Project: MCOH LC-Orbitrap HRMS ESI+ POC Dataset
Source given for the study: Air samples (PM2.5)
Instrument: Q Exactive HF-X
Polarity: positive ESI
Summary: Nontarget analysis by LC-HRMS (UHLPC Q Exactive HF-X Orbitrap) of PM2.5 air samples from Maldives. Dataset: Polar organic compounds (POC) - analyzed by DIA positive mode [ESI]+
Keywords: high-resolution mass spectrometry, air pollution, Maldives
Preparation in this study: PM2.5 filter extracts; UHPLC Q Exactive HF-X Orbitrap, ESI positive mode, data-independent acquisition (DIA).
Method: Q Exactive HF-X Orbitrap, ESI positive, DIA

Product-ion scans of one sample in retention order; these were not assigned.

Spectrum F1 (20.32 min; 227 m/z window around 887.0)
      m/z        RA
===================
   73.047        35
   81.077        34
   91.063        56
   95.090        43
  128.954        42
  164.931        42
  167.056        37
  184.074        42
  198.975       100
  299.062        39

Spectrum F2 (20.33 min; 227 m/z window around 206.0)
      m/z        RA
===================
   55.055        24
   59.049         7
   62.982        24
   78.999        30
   83.093         9
   91.060         8
   95.054        11
   98.988        15
  100.116       100
  107.051        18

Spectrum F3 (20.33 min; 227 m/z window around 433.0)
      m/z        RA
===================
   55.055       100
   57.070        20
   83.093        32
   98.988        40
  100.116        85
  107.051        51
  149.060        21
  167.071        15
  182.154        17
  210.149        26

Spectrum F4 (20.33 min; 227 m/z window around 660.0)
      m/z        RA
===================
   55.055        26
   57.070        24
   83.093        24
  100.116       100
  107.051        23
  182.154        48
  209.165        20
  210.149        33
  553.460        23
  589.520        23

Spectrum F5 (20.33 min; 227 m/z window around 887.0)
      m/z        RA
===================
   73.047        33
   81.077        32
   91.063        48
   95.090        40
  128.954        40
  164.931        44
  167.056        31
  184.074        42
  198.975       100
  299.062        35

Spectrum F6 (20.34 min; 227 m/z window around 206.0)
      m/z        RA
===================
   55.055        21
   59.049         7
   62.982        22
   78.999        26
   83.093         9
   91.060         7
   95.054        12
   98.988        14
  100.116       100
  107.051        16

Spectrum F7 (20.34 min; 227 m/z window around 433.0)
      m/z        RA
===================
   55.055       100
   57.070        20
   83.093        32
   98.988        38
  100.116        82
  107.051        50
  149.060        23
  167.071        16
  182.154        17
  210.149        22

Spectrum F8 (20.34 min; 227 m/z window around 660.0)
      m/z        RA
===================
   55.055        24
   57.070        25
   83.093        24
  100.116       100
  107.051        27
  182.154        48
  209.165        22
  210.149        31
  553.460        28
  589.520        23

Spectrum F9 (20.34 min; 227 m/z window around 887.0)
      m/z        RA
===================
   73.047        29
   81.077        31
   91.063        46
   95.090        39
  128.954        36
  164.931        46
  167.056        30
  184.074        43
  198.975       100
  299.062        30

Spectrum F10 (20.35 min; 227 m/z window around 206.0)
      m/z        RA
===================
   55.055        20
   62.982        21
   78.999        27
   83.093         8
   91.060         7
   95.054        10
   98.988        14
  100.116       100
  101.118         7
  107.051        17

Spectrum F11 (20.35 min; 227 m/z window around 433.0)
      m/z        RA
===================
   55.055       100
   57.070        21
   83.093        32
   98.988        38
  100.116        86
  107.051        60
  149.060        27
  167.071        18
  182.154        17
  210.149        23

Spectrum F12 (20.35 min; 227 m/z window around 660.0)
      m/z        RA
===================
   55.055        30
   57.070        31
   83.093        26
   95.090        22
  100.116       100
  107.051        31
  182.154        48
  210.149        33
  551.504        22
  553.460        27
